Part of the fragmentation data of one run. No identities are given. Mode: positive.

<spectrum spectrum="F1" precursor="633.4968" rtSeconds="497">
<mzs>107.0852 121.0999 138.0553 142.0266 163.1450 180.1734 181.1765 198.1846 204.0868 208.2041 209.2078 308.2935 312.3243 336.3245 337.3276 338.3326 340.3892 474.4665 475.4681 476.4739 492.4756 493.4779 494.4803 572.4387</mzs>
<intensities>47 65 36 20 65 999 121 21 29 271 31 66 43 280 51 29 35 789 358 31 617 219 31 45</intensities>
</spectrum>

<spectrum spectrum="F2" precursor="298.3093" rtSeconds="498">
<mzs>95.0868 117.1079 135.0799 149.1284 158.1533 160.1132 184.8838 214.2194 242.1024 254.2950 280.2816 296.2987 298.3079</mzs>
<intensities>27 25 29 23 32 31 23 27 24 25 26 44 999</intensities>
</spectrum>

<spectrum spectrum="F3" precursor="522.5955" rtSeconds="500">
<mzs>117.0733 124.0525 155.0128 177.1628 184.0727 207.1380 213.1154 268.2997 270.3121 271.3215 280.2934 284.3275 284.3543 296.3345 323.3359 328.3680 335.1846 400.7910 414.3463 443.7957 465.3294 479.2796 480.1516 480.3604 506.5395 506.5732 520.5820 522.5955</mzs>
<intensities>8 10 8 7 26 7 6 84 45 9 7 9 8 39 8 7 6 8 6 7 7 8 7 6 9 17 36 999</intensities>
</spectrum>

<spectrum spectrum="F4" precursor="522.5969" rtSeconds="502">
<mzs>104.1092 149.1318 165.0918 184.0708 223.1298 254.2890 268.3006 270.3154 271.3154 272.2991 278.2549 284.3340 294.3205 296.3290 300.3347 301.3261 328.3494 431.3433 506.5621 519.2735 519.3997 520.5795 520.7100 522.5958</mzs>
<intensities>11 8 7 17 7 10 36 46 13 9 8 8 8 46 14 8 7 8 16 8 9 32 7 999</intensities>
</spectrum>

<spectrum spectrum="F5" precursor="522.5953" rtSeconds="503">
<mzs>95.0869 97.0674 104.1053 107.0862 149.0912 168.1767 184.0701 184.8855 202.0762 211.0900 211.1136 215.0475 239.2364 268.2930 269.3014 270.3136 271.3138 282.2796 296.3269 300.3238 419.1179 433.2667 479.8330 496.8249 506.5202 506.5721 520.5807 522.5966</mzs>
<intensities>7 8 7 11 7 8 13 8 8 7 7 7 8 41 9 26 9 7 28 9 7 8 7 7 8 7 35 999</intensities>
</spectrum>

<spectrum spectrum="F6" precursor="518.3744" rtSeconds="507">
<mzs>249.0672 305.1288 306.1322 361.1912 362.1948 363.1979 417.2540 418.2559 473.3170 474.3208</mzs>
<intensities>69 274 40 999 195 22 377 90 129 39</intensities>
</spectrum>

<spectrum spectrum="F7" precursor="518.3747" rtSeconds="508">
<mzs>173.0393 177.0899 249.0674 270.3153 305.1284 306.1309 361.1924 362.1954 363.1953 417.1999 417.2543 418.2591 473.3195 474.3231 475.3170</mzs>
<intensities>21 20 47 20 279 82 999 216 33 29 412 105 55 72 22</intensities>
</spectrum>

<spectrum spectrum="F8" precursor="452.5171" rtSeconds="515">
<mzs>107.0871 109.1036 139.1128 158.1535 179.1110 184.8844 200.2363 209.0234 226.2116 228.2661 233.1517 233.2377 235.1544 282.3152 283.3253 284.3253 298.3011 300.3245 301.3271 313.3446 331.2918 362.1731 397.0974 452.5170</mzs>
<intensities>7 9 10 8 8 20 33 8 10 9 7 7 8 23 7 28 9 327 48 7 7 8 8 999</intensities>
</spectrum>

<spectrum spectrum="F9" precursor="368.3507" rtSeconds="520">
<mzs>109.1090 116.0731 175.0220 184.0776 193.0809 233.1977 268.2643 268.2974 268.9867 280.2984 281.2968 282.3148 283.3174 296.3297 297.3373 298.3098 299.3252 300.3194 308.3338 309.3324 312.3255 320.3253 324.3263 326.3425 338.3460 366.3644 366.4043 368.3492</mzs>
<intensities>50 46 38 85 37 48 49 106 44 329 103 392 176 412 71 233 69 41 212 92 667 38 100 97 158 60 126 999</intensities>
</spectrum>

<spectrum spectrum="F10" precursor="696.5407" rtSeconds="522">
<mzs>189.1612 206.1893 207.1928 234.2206 235.2230 328.3195 516.4749 517.4793 518.4873 534.4870</mzs>
<intensities>30 999 133 854 143 23 274 98 44 21</intensities>
</spectrum>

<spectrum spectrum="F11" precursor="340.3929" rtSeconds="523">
<mzs>95.0845 96.0851 100.0724 111.1172 115.8842 122.0934 125.0013 129.1106 180.1754 184.0707 185.0730 191.1779 208.2039 209.1949 209.2137 226.2236 254.2808 256.2784 283.2868 284.2907 296.3186 320.1533 320.3436 338.3397 340.3925</mzs>
<intensities>16 8 6 10 5 6 16 8 39 99 10 6 35 6 6 7 8 6 7 7 5 6 6 209 999</intensities>
</spectrum>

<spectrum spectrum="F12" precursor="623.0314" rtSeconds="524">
<mzs>269.9361 287.9452 289.9420 290.9261 291.9380 329.9552 331.9536 349.9620 351.9598 353.9543 373.9631 393.9693 395.9619 411.9771 413.9783 415.9723 416.9558 455.9871 457.9818 475.9935 477.9890 478.9881 540.0073 541.0081 558.0163 559.0165 620.7058 623.0330</mzs>
<intensities>51 38 73 44 60 49 125 43 75 58 48 258 39 37 149 142 38 189 55 183 429 47 993 126 315 45 406 999</intensities>
</spectrum>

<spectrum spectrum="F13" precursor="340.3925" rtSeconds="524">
<mzs>95.0892 109.0970 111.1156 115.0980 121.0985 125.0001 129.0767 136.9716 180.1741 181.0531 181.1849 184.0718 185.0756 185.1711 208.2028 210.2172 254.2498 264.2666 275.2021 281.1122 284.2971 296.3390 298.3149 322.3293 338.3410 340.3928</mzs>
<intensities>8 9 12 8 6 35 11 8 57 7 14 128 9 8 16 14 7 9 8 8 8 11 7 7 215 999</intensities>
</spectrum>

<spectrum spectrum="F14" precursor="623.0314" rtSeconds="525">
<mzs>245.9403 287.9474 289.9434 290.9273 291.9359 311.9454 329.9575 331.9526 351.9603 353.9534 391.9763 393.9702 413.9756 415.9727 416.9532 455.9851 457.9832 475.9931 477.9894 478.9862 540.0052 541.0082 558.0158 559.0162 620.7053 623.0315</mzs>
<intensities>34 42 61 50 40 42 48 93 87 43 36 202 138 126 39 198 72 231 360 57 999 102 316 41 440 934</intensities>
</spectrum>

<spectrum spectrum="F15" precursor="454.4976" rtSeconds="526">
<mzs>282.3159 283.3176 300.3248 301.3285 452.5194</mzs>
<intensities>51 24 999 189 367</intensities>
</spectrum>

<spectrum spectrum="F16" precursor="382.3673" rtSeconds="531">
<mzs>100.0751 100.1069 142.1608 156.0923 161.0967 208.1932 261.2352 268.2988 280.3027 281.3040 282.3159 296.3324 297.3313 298.3198 299.3251 301.3181 306.3067 310.3078 326.3107 338.3417 340.3557 352.3699 353.3760 354.3564 365.3597 366.3718 380.4325 382.3652</mzs>
<intensities>101 87 84 52 73 54 85 127 88 80 169 259 107 82 54 54 52 224 66 440 99 55 58 60 54 115 114 999</intensities>
</spectrum>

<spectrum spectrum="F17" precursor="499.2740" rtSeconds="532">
<mzs>162.9113 184.0659 186.1846 219.1777 225.1551 228.1027 239.0288 242.9811 254.0384 256.2997 277.1013 283.3169 295.2904 311.3522 321.2732 338.3883 342.3370 368.4026 461.2890 479.5186 496.5731 497.5647 499.2736</mzs>
<intensities>42 36 34 86 36 41 33 33 36 35 49 55 39 43 34 41 34 42 38 42 118 73 999</intensities>
</spectrum>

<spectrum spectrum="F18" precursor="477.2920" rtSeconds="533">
<mzs>121.1005 133.0911 137.0556 144.0503 179.8821 190.0774 192.1707 193.1808 200.2441 209.0779 226.2494 251.0539 253.0424 254.0510 256.3093 271.0483 309.1032 319.2936 327.1189 338.3301 339.2845 354.4126 365.1679 366.1711 366.3797 400.1646 429.2875 475.2907</mzs>
<intensities>84 81 66 68 65 81 328 72 71 77 76 113 999 147 86 103 527 64 84 72 64 87 88 130 65 66 72 92</intensities>
</spectrum>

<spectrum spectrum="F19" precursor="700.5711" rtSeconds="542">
<mzs>184.0721 196.2037 208.2051 209.2072 226.2160 227.2175 236.2345 312.3227 502.4919 514.4598 520.5100 682.5644</mzs>
<intensities>33 100 999 143 143 24 38 26 22 23 68 30</intensities>
</spectrum>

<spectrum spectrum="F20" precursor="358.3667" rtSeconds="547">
<mzs>102.0887 105.0704 120.0780 159.1171 170.1870 173.0182 207.0874 213.2410 215.1415 226.2478 268.3026 269.3312 280.2943 282.3143 283.3195 284.2841 284.3304 285.2939 285.3310 311.3541 338.3780 354.4090 355.4078 356.3055 356.3358 356.4179</mzs>
<intensities>31 47 42 32 60 25 33 26 29 27 28 39 45 511 95 25 999 24 216 39 27 45 108 43 45 351</intensities>
</spectrum>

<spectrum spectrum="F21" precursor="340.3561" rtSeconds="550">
<mzs>338.3409 340.3563</mzs>
<intensities>132 999</intensities>
</spectrum>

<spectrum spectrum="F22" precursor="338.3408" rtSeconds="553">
<mzs>97.1003 107.0865 112.0820 114.0931 123.0435 135.1178 141.1114 156.1783 184.0758 203.0712 265.2742 277.1548 279.2726 284.2970 297.3370 320.3444 322.3519 323.3335 336.3026 338.3396</mzs>
<intensities>31 38 20 18 14 33 16 14 16 17 16 15 17 14 15 23 26 14 22 999</intensities>
</spectrum>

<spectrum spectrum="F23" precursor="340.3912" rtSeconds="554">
<mzs>96.0805 112.1129 114.1304 121.0998 125.0059 164.0352 184.0746 212.0509 270.2788 279.1451 280.2713 338.3405 340.3899</mzs>
<intensities>50 21 22 23 21 21 53 20 43 24 21 999 743</intensities>
</spectrum>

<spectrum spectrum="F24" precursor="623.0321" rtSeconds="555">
<mzs>287.9461 289.9419 290.9270 300.3218 309.9514 329.9536 331.9518 333.9523 351.9608 352.9443 353.9558 373.9601 393.9710 395.9670 413.9761 415.9704 455.9878 457.9853 475.9928 477.9873 478.9872 495.9991 540.0060 541.0049 558.0170 559.0099 620.7055 623.0314</mzs>
<intensities>54 80 47 51 57 58 157 53 103 49 59 50 221 44 161 130 184 80 242 433 77 42 999 121 332 53 805 814</intensities>
</spectrum>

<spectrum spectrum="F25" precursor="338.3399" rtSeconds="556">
<mzs>96.0775 124.1088 184.0731 220.0970 236.1045 256.2602 336.3227 338.3403</mzs>
<intensities>50 32 77 33 29 47 76 999</intensities>
</spectrum>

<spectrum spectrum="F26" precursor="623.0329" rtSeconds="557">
<mzs>245.9369 269.9365 274.9319 287.9472 289.9413 290.9239 300.3260 329.9564 331.9537 333.9499 351.9595 353.9552 373.9628 391.9795 393.9676 413.9774 415.9725 455.9877 457.9809 475.9955 477.9890 478.9900 540.0065 541.0068 558.0195 559.0159 620.7064 623.0322</mzs>
<intensities>48 61 42 72 76 54 64 61 132 41 112 73 56 47 282 191 157 175 76 194 379 48 999 104 290 45 948 824</intensities>
</spectrum>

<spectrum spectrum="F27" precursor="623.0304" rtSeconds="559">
<mzs>125.9917 282.2778 287.9455 289.9399 300.2872 300.3234 309.9462 311.9478 329.9574 331.9518 351.9604 353.9551 373.9647 393.9689 395.9649 413.9741 415.9720 455.9912 457.9809 475.9925 477.9886 478.9860 540.0078 541.0100 558.0163 604.6390 620.7060 623.0322</mzs>
<intensities>60 51 51 61 58 106 46 43 45 94 76 73 60 214 59 133 175 159 54 227 335 56 962 87 255 72 999 982</intensities>
</spectrum>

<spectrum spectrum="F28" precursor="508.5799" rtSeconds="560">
<mzs>168.1737 180.1736 181.1765 194.1914 196.2066 198.1832 199.1871 208.2051 226.2141 256.2982 284.3308 285.3292 356.3876 357.3871 492.4824 506.5631 508.5807</mzs>
<intensities>29 312 34 9 16 56 7 110 19 19 26 7 22 7 7 14 999</intensities>
</spectrum>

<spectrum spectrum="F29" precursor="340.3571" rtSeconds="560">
<mzs>95.0188 95.0867 100.0759 154.9861 164.1229 178.0875 209.1879 210.2334 251.1684 257.2680 266.2813 273.1040 320.3219 322.3427 323.3545 338.3383 340.3553</mzs>
<intensities>19 30 23 16 16 16 21 18 17 15 23 18 28 34 29 296 999</intensities>
</spectrum>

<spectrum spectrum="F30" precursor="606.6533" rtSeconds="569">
<mzs>105.0724 155.0680 163.1092 189.1241 209.0831 267.2609 282.1806 282.3073 284.3303 296.3216 297.3406 300.3276 305.3255 323.3281 325.3332 326.3780 328.3526 338.3761 340.3467 340.3856 352.3912 437.1880 467.3631 590.6392 591.6442 591.6829 604.6395 606.6544</mzs>
<intensities>19 17 28 14 17 41 15 14 81 33 39 15 21 26 18 35 72 23 19 21 80 17 17 47 19 17 28 999</intensities>
</spectrum>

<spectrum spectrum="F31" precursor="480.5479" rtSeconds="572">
<mzs>159.0475 166.0893 172.1812 191.1391 226.2148 247.0849 256.2999 272.2886 312.3689 320.2078 328.3582 329.3593 337.1736 338.3722 352.3879 356.3865 415.2707 478.4817 478.5318 480.5500</mzs>
<intensities>17 19 20 15 14 14 24 27 41 13 45 27 17 17 30 33 14 14 48 999</intensities>
</spectrum>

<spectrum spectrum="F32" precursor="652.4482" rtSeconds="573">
<mzs>340.3716 383.1432 384.1360 439.2023 440.2031 441.2015 495.2653 496.1950 496.2672 497.2757 551.3263 552.3286 553.3480 607.3948 608.3943 648.7452 649.7391 650.6760 650.7415</mzs>
<intensities>20 66 34 440 161 20 999 25 305 58 543 231 35 243 115 41 167 21 80</intensities>
</spectrum>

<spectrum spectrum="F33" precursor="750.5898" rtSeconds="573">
<mzs>95.0870 109.1031 125.1004 129.0527 133.9807 143.1542 184.0729 185.0587 215.1824 226.2215 240.9872 307.1877 323.1369 338.3811 349.0829 359.2589 474.2915 525.3812 561.3698 568.4339 589.5585 607.5471 611.5195 621.3031 629.3748 731.5980 746.8397 750.5840</mzs>
<intensities>23 26 24 24 23 21 141 21 19 29 21 20 21 22 23 24 19 21 25 24 33 19 20 19 23 20 25 999</intensities>
</spectrum>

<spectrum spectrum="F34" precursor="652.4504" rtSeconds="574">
<mzs>121.0674 158.9645 203.1783 282.2690 300.2906 319.0921 341.4018 368.3796 383.1447 415.3471 439.2036 440.2120 495.1986 495.2686 496.2161 496.2703 497.2572 551.3259 552.3342 592.6545 592.6938 593.6750 594.6701 607.3868 648.7401 649.7375 650.6783 650.7396</mzs>
<intensities>70 80 87 72 77 81 105 76 93 67 321 155 67 999 67 260 72 690 300 94 93 98 78 127 675 802 116 479</intensities>
</spectrum>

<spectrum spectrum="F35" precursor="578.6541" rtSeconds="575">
<mzs>123.1208 151.1542 206.1851 239.2382 242.2826 255.2899 267.2733 270.3086 282.2822 282.3101 284.3284 295.2939 296.2906 296.3330 298.3087 300.3242 324.3615 325.3721 326.3384 326.3932 338.3857 340.3398 352.4038 415.0339 562.6240 575.5428 576.6394 578.6499</mzs>
<intensities>31 29 35 75 22 25 39 75 33 50 34 26 26 26 37 178 79 31 50 40 29 22 42 22 30 34 87 999</intensities>
</spectrum>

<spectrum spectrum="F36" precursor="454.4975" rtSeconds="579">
<mzs>99.0755 268.2937 282.3173 292.7116 298.3092 300.2762 300.3248 301.3299 338.3774 340.3967 356.3827 357.3887 413.3402 452.5137</mzs>
<intensities>22 22 109 22 36 23 999 151 46 22 98 29 20 161</intensities>
</spectrum>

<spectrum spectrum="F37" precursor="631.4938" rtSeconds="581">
<mzs>362.1852 418.2494 419.2506 474.3131 475.3160 476.3206 530.3740 531.3799 532.3810 586.4385 587.4415 588.4426</mzs>
<intensities>46 257 52 999 286 44 656 246 44 359 131 39</intensities>
</spectrum>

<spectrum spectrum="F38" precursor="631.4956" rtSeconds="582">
<mzs>362.1880 418.2486 419.2482 474.3129 475.3147 476.3239 530.3757 531.3822 532.3846 586.4399 587.4417 588.4556</mzs>
<intensities>55 213 59 999 288 37 727 264 55 354 133 33</intensities>
</spectrum>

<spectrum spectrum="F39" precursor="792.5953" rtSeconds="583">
<mzs>109.0891 151.1438 169.0835 184.0722 189.1067 202.0509 212.2344 259.1735 265.2468 266.1719 304.0923 355.1847 361.1255 362.2784 426.2475 454.2802 457.7915 493.4003 495.3930 611.3411 612.5330 631.5448 708.5251 720.4979 772.5876 774.5792 790.5671 792.5989</mzs>
<intensities>7 7 6 10 7 7 6 6 6 6 7 6 7 6 8 13 6 7 7 6 8 6 6 8 7 10 8 999</intensities>
</spectrum>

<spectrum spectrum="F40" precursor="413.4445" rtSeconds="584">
<mzs>105.0696 114.1050 128.1446 184.1207 197.0742 267.2634 281.1222 283.3096 284.3402 300.3281 322.3234 323.3099 368.3857 369.3909 370.3983 371.8961 380.3357 410.4211 410.4720 411.4729</mzs>
<intensities>57 47 64 76 65 55 46 55 85 50 43 55 999 265 61 47 48 70 184 455</intensities>
</spectrum>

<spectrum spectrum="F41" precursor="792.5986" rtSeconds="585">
<mzs>162.1394 167.0802 173.1295 174.1181 205.1971 206.0164 227.1205 240.1353 250.1896 258.0734 305.1909 314.3482 352.1584 363.2898 421.2936 427.2608 447.2110 454.2851 494.3946 517.4074 585.3256 606.5342 644.4112 749.4221 792.5975</mzs>
<intensities>26 22 26 22 26 23 27 24 26 26 24 68 25 23 21 21 23 26 33 26 22 23 22 23 999</intensities>
</spectrum>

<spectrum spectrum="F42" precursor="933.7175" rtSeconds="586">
<mzs>175.1456 247.1255 317.2108 335.2210 401.2743 457.3311 485.3624 486.3593 565.3953 569.3839 613.4493 621.4854 623.4271 636.4490 653.4786 680.4919 693.4978 763.5802 764.5858 793.5985 794.6002 845.6210 846.6293 847.6321 915.7100 916.7095 917.7224 933.7134</mzs>
<intensities>119 107 155 285 108 126 269 100 129 167 92 112 127 98 336 204 103 161 180 162 92 999 702 214 441 297 218 562</intensities>
</spectrum>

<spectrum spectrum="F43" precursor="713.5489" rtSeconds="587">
<mzs>311.2621 337.2686 433.2261 433.3055 434.3099 435.3074 474.3415 497.2677 573.4818 574.4948 575.5012 669.4501 670.4443 695.5493 696.5548 713.5461</mzs>
<intensities>20 22 49 999 331 48 22 39 67 34 29 39 48 23 20 337</intensities>
</spectrum>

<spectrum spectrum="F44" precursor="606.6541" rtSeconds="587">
<mzs>96.0872 111.1148 160.1698 199.1755 237.1071 267.2670 270.3158 282.3215 284.3359 296.3321 297.3340 300.3170 323.3278 324.3371 326.3686 328.3603 338.3722 340.3871 352.3894 353.3716 354.3996 356.3808 371.3639 590.6269 603.4811 604.5312 604.6542 606.6550</mzs>
<intensities>20 22 22 23 22 154 31 26 27 101 35 20 52 30 23 36 45 23 83 22 24 38 19 51 21 23 57 999</intensities>
</spectrum>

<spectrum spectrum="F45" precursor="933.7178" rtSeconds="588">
<mzs>247.1304 317.2111 335.2219 485.3628 565.3879 569.3828 599.4938 621.4867 635.4575 653.4658 655.4813 680.5032 693.5007 763.5494 764.5811 765.5876 781.6022 793.5998 804.6251 817.6310 845.6251 846.6375 847.6314 915.7020 916.7009 917.7082 918.7224 933.7200</mzs>
<intensities>105 168 302 176 148 128 136 117 141 193 77 109 117 93 161 112 70 159 167 76 999 469 151 397 230 106 71 568</intensities>
</spectrum>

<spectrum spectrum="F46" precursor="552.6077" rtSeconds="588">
<mzs>109.0993 267.2646 268.2728 270.3203 272.2900 280.3038 282.3157 284.3367 285.3314 296.3297 297.3334 298.3123 300.3260 301.3271 338.3811 339.3778 356.3882 357.3927 532.5356 534.5974 535.6004 550.4908 550.6239 552.6050</mzs>
<intensities>27 96 67 27 22 32 56 53 27 515 145 34 91 24 68 27 360 112 24 103 60 25 999 732</intensities>
</spectrum>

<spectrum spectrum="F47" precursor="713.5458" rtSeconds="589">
<mzs>137.1340 205.1212 280.2615 432.8025 433.3043 434.3094 435.3225 573.4900 574.5079 609.3995 695.5388 713.5433</mzs>
<intensities>43 22 26 21 999 285 64 36 21 21 44 291</intensities>
</spectrum>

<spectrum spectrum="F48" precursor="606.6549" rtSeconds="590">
<mzs>111.1155 203.0734 267.2652 268.2770 282.3158 284.3264 294.3145 296.3275 297.3392 298.3052 298.3387 300.3296 323.3288 326.3774 328.3578 338.3443 338.3751 340.3890 352.3883 353.3984 354.3698 588.6241 590.6120 590.6638 603.5217 604.5155 604.6484 606.6534</mzs>
<intensities>18 19 59 18 34 34 17 130 19 18 32 18 89 20 81 18 22 37 69 24 18 17 35 30 36 26 34 999</intensities>
</spectrum>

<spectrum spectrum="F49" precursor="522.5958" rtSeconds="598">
<mzs>105.0710 165.1617 239.2361 256.2944 267.2644 268.2563 268.2973 270.3170 271.3188 272.3128 282.3146 284.3273 286.2700 295.3038 296.3217 297.3349 300.3318 312.3665 324.1727 328.3537 354.3769 356.3730 406.4057 449.2592 506.5577 520.5193 520.5878 522.5945</mzs>
<intensities>13 8 14 12 12 6 44 60 13 6 8 6 7 7 13 10 9 14 7 36 11 8 6 7 8 9 32 999</intensities>
</spectrum>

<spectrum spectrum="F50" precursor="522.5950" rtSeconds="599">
<mzs>97.0973 180.1758 183.1731 193.0803 239.2377 243.2829 256.2989 267.2684 268.2958 269.2982 270.3133 271.3062 282.3110 284.3260 286.3111 296.3361 297.3346 300.3388 326.3667 328.3535 352.3584 355.3701 356.3870 481.3750 505.5676 506.5533 520.5764 522.5947</mzs>
<intensities>11 21 11 10 23 11 13 19 35 10 65 10 9 14 13 27 9 8 8 45 8 8 14 8 11 13 36 999</intensities>
</spectrum>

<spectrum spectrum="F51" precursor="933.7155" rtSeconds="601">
<mzs>247.1301 317.2095 335.2178 565.3872 599.4891 621.4819 635.4639 653.4740 654.4734 680.5000 693.4924 707.5159 763.5942 764.5989 765.5859 793.5983 794.5974 803.6052 804.6298 805.6320 833.6274 845.6219 846.6342 847.6396 915.7086 916.7111 917.7067 933.7192</mzs>
<intensities>110 137 262 125 106 130 174 259 143 214 107 103 130 344 108 168 172 110 250 141 104 999 845 196 480 331 133 943</intensities>
</spectrum>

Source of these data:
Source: Trachymyrmex septentrionalis
Mass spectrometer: maXis
Study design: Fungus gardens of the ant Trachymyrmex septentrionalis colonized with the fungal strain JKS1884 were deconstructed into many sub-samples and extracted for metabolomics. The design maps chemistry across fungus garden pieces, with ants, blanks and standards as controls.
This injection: material: ants; method: C18 reverse phase, ESI positive, maXis Q-TOF; extract: dichloromethane-methanol 2:1
Dataset: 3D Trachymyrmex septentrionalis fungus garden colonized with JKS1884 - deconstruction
